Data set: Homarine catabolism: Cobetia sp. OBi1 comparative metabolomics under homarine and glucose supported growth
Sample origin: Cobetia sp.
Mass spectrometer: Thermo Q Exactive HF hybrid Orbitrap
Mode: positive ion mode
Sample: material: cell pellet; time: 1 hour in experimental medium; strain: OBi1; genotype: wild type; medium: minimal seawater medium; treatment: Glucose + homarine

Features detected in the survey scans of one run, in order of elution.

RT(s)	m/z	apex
691	132.077	4.0e4
691	121.095	2.6e4
691	100.087	2.4e4
691	397.974	1.7e4
692	166.139	4.9e4
692	249.108	4.5e4
692	95.069	2.2e4
693	371.187	6.8e4
693	220.101	5.9e4
693	524.186	2.0e4
694	88.050	4.3e4
694	580.195	3.3e4
694	68.050	3.0e4
694	731.302	2.8e4
694	545.095	2.7e4
695	89.042	2.7e4
695	105.954	1.8e4
696	317.095	4.8e4
696	320.035	3.7e4
696	588.233	3.3e4
696	339.065	2.9e4
696	149.103	2.3e4
696	375.139	2.1e4
696	101.060	2.0e4
696	127.050	1.8e4
696	354.051	1.7e4
697	149.112	5.4e4
697	339.078	4.5e4
697	546.181	4.4e4
697	102.046	3.2e4
697	361.059	2.9e4
697	285.119	2.6e4
697	124.041	2.2e4
697	133.059	2.2e4
697	313.144	2.1e4
697	91.051	1.8e4
697	120.089	1.4e4
697	420.023	1.2e4
698	367.135	8.3e4
698	596.220	2.9e4
698	186.017	2.4e4
698	257.054	2.0e4
698	114.067	8.7e3
699	131.163	1.5e4
699	323.145	1.2e4
700	93.045	2.0e4
700	307.122	8.5e3
701	184.061	7.0e4
701	144.066	7.0e4
701	384.115	2.9e4
701	126.055	2.9e4
701	384.207	2.4e4
701	461.138	1.9e4
701	118.073	1.6e4
701	161.096	1.2e4
701	264.046	1.1e4
701	106.065	1.0e4
701	219.134	9.9e3
701	104.037	8.5e3
702	258.038	4.9e4
702	488.202	4.3e4
702	278.135	2.6e4
702	139.050	1.3e4
702	205.119	1.3e4
702	195.122	1.2e4
702	115.051	8.9e3
703	92.071	2.5e4
703	303.067	2.3e4
703	325.050	1.6e4
704	269.075	9.3e4
704	116.035	3.8e4
704	325.062	2.1e4
704	292.150	1.9e4
704	234.941	1.6e4
704	532.165	1.5e4
704	272.018	1.3e4
704	285.049	1.3e4
704	230.991	1.1e4
704	281.099	1.1e4
704	305.145	1.0e4
704	170.100	8.9e3
704	216.057	8.2e3
705	116.071	8.7e4
705	212.022	5.6e4
705	193.983	2.8e4
705	289.052	2.2e4
705	333.028	2.1e4
705	172.116	2.0e4
705	114.075	1.9e4
705	347.044	1.8e4
705	280.096	1.7e4
705	252.073	1.5e4
705	311.034	1.4e4
705	311.046	1.1e4
705	158.986	8.2e3
705	94.042	8.1e3
706	139.988	3.1e4
706	156.027	2.8e4
706	133.097	2.4e4
706	254.081	1.8e4
706	384.025	1.6e4
706	161.081	1.5e4
706	163.075	1.3e4
706	135.042	9.2e3
707	74.024	9.9e4
707	160.074	1.7e4
707	116.144	1.0e4
707	227.007	9.1e3
707	456.884	8.7e3
707	288.290	8.2e3
707	234.156	8.0e3
708	196.108	8.9e4
708	291.069	7.2e4
708	136.062	5.5e4
708	115.087	4.9e4
708	161.092	4.6e4
708	131.082	1.5e4
708	197.041	1.5e4
708	141.983	1.4e4
708	128.082	9.9e3
708	158.093	9.5e3
708	335.109	9.0e3
708	214.059	8.7e4
708	177.100	3.7e4
708	178.107	2.1e4
708	238.067	1.8e4
708	321.093	1.7e4
708	352.181	1.7e4
708	200.103	1.3e4
708	183.010	1.1e4
708	133.063	1.1e4
708	141.114	1.1e4
708	329.280	1.1e4
708	109.102	9.8e3
708	302.064	8.9e3
708	120.090	8.8e3
709	114.055	9.5e4
709	233.113	7.7e4
709	226.011	5.3e4
709	220.067	4.2e4
709	199.991	2.2e4
709	219.023	1.2e4
709	398.994	1.0e4
709	154.050	9.3e3
709	199.082	9.1e3
710	141.066	2.0e4
710	181.997	1.5e4
710	288.015	1.5e4
710	94.053	9.1e3
710	175.054	8.4e3
710	230.140	8.3e3
710	168.066	8.2e3
712	142.050	5.7e4
712	232.019	5.0e4
712	324.046	4.2e4
712	178.986	3.9e4
712	193.002	3.8e4
712	186.076	3.6e4
712	402.023	1.8e4
712	413.042	1.7e4
712	194.998	1.7e4
712	397.085	1.4e4
712	200.968	1.3e4
712	420.332	1.1e4
712	119.082	1.1e4
712	346.028	9.2e3
712	220.133	8.1e3
712	156.102	7.7e3
713	234.077	7.5e4
713	88.022	2.3e4
713	209.013	1.8e4
713	164.971	1.3e4
713	357.046	1.3e4
713	246.156	1.1e4
713	158.097	1.1e4
713	241.030	8.9e3
714	156.991	2.3e4
714	314.065	2.0e4
714	308.057	1.5e4
714	169.058	1.2e4
715	276.167	1.0e4
715	234.998	8.0e3
715	249.108	5.1e4
715	181.015	2.4e4
715	144.928	1.9e4
715	179.056	8.4e3
717	231.098	4.2e4
717	272.097	2.4e4
717	140.959	1.7e4
717	278.903	1.6e4
717	290.064	1.6e4
717	555.239	1.4e4
717	218.937	1.4e4
717	560.079	1.1e4
717	163.033	8.7e3
718	448.166	3.0e4
718	233.124	2.2e4
718	249.064	1.8e4
718	214.006	1.4e4
718	295.019	1.0e4
718	233.038	7.9e3
718	218.150	7.8e3
719	140.011	8.0e4
719	278.995	1.4e4
720	196.108	9.9e4
720	128.954	7.8e4
720	272.980	7.2e4
720	291.069	6.6e4
720	141.074	5.1e4
720	320.083	2.9e4
720	314.075	2.7e4
720	176.962	2.4e4
720	453.122	2.3e4
720	80.948	2.0e4
720	250.051	1.4e4
720	328.976	7.9e3
721	250.998	5.4e4
721	533.257	4.8e4
721	216.985	4.7e4
721	124.041	3.3e4
721	294.962	2.6e4
721	186.953	2.3e4
721	306.130	2.2e4
721	208.935	1.3e4
721	350.958	1.3e4
721	232.959	8.7e3
721	151.087	8.6e3
722	246.080	2.3e4
722	227.064	1.5e4
722	328.112	9.3e3
723	250.093	5.6e4
723	96.056	5.5e4
723	120.056	3.2e4
723	212.074	2.7e4
723	106.065	2.2e4
723	210.058	1.5e4
723	120.081	1.3e4
723	202.071	9.6e3
723	258.109	9.4e3
723	150.091	8.0e3
724	85.051	2.3e4
724	144.081	1.6e4
724	269.111	1.4e4
724	96.064	1.3e4
724	219.048	1.1e4
724	73.085	1.0e4
724	122.060	7.9e3
725	189.005	1.6e4
725	97.051	1.0e4
726	305.146	1.9e4
727	193.009	8.4e4
727	400.149	4.4e4
727	354.099	3.8e4
727	362.024	2.0e4
727	261.121	1.9e4
727	179.064	1.7e4
727	259.091	1.2e4
727	208.982	1.1e4
727	214.990	1.0e4
727	214.984	1.0e4
727	216.096	1.0e4
727	85.040	9.9e3
727	469.938	9.7e3
727	133.064	9.4e3
727	202.180	8.2e3
728	167.023	7.8e4
728	339.070	5.2e4
728	145.061	3.4e4
728	223.057	2.5e4
728	227.081	2.5e4
728	284.197	1.8e4
728	79.990	1.2e4
728	307.032	1.1e4
728	178.972	1.1e4
728	361.052	9.6e3
728	242.223	9.1e3
728	418.019	8.4e3
728	72.045	8.3e3
728	384.979	7.9e3
729	162.998	9.9e4
729	222.022	1.3e4
730	340.042	8.1e4
730	127.025	6.8e4
730	216.995	6.4e4
730	368.099	4.6e4
730	172.024	2.6e4
730	184.980	2.0e4
730	211.039	1.9e4
730	431.014	1.3e4
730	226.048	1.2e4
730	232.969	1.2e4
730	123.081	1.1e4
731	220.083	2.6e4
731	369.007	1.7e4
731	403.021	1.1e4
731	296.065	1.0e4
731	115.051	8.6e3
731	240.143	7.8e3
732	195.013	5.8e4
732	347.025	4.8e4
732	190.057	4.3e4
732	315.059	3.3e4
732	342.070	2.9e4
732	262.103	2.6e4
732	276.108	1.9e4
732	425.002	1.8e4
732	337.041	1.8e4
732	197.008	9.5e3
733	180.087	7.3e4
733	652.054	2.4e4
733	255.095	1.8e4
733	156.102	9.7e3
734	630.072	6.2e4
734	118.123	2.1e4
735	336.048	9.5e4
735	341.104	4.7e4
735	270.965	1.5e4
735	257.075	1.2e4
735	131.163	9.9e3
736	235.093	7.3e4
736	358.030	1.7e4
737	300.985	7.1e4
737	425.045	3.5e4
737	279.003	3.5e4
737	212.975	1.7e4
737	151.012	1.6e4
737	324.077	1.4e4
737	178.951	1.4e4
737	260.993	1.4e4
737	292.947	1.2e4
737	492.324	9.6e3
737	544.214	8.5e3
737	260.151	7.7e3
738	269.035	2.6e4
738	322.967	2.3e4
738	545.151	2.3e4
738	206.967	1.9e4
738	214.969	1.9e4
738	339.265	1.8e4
738	292.114	1.6e4
738	248.983	1.5e4
738	297.049	1.3e4
738	251.052	1.2e4
738	219.977	9.6e3
738	108.069	9.4e3
738	140.107	8.5e3
738	357.099	8.4e3
739	324.060	1.0e4
739	109.102	9.4e3
739	502.217	8.4e3
739	183.010	8.1e3
740	216.096	9.7e3
740	114.559	8.4e3
742	136.076	9.5e3
743	376.143	7.8e4
743	726.347	2.0e4
743	400.222	8.0e3
744	731.303	4.4e4
744	393.120	3.7e4
744	371.187	2.0e4
744	401.061	1.5e4
744	379.150	1.4e4
744	481.161	1.3e4
744	730.299	1.0e4
744	645.199	1.0e4
745	461.129	3.9e4
745	418.160	2.7e4
745	588.234	1.4e4
745	375.224	1.3e4
745	483.110	1.1e4
745	374.085	8.1e3
746	399.128	4.4e4
746	417.126	1.6e4
746	432.238	8.8e3
746	231.027	7.8e3
747	286.249	9.9e3
747	275.278	9.7e3
747	178.058	7.9e3
748	237.091	2.7e4
748	477.104	8.9e3
749	239.043	4.8e4
749	350.088	2.8e4
749	414.030	1.2e4
749	227.064	1.2e4
749	469.939	1.1e4
749	141.114	9.3e3
749	366.109	9.0e3
749	435.105	8.3e3
750	328.106	6.7e4
750	392.049	4.6e4
750	428.037	4.5e4
750	205.082	2.8e4
750	310.096	2.0e4
750	261.025	9.7e3
751	203.053	2.4e4
751	151.035	1.6e4
751	396.916	8.3e3
752	196.108	6.9e4
752	291.069	3.6e4
752	433.022	3.1e4
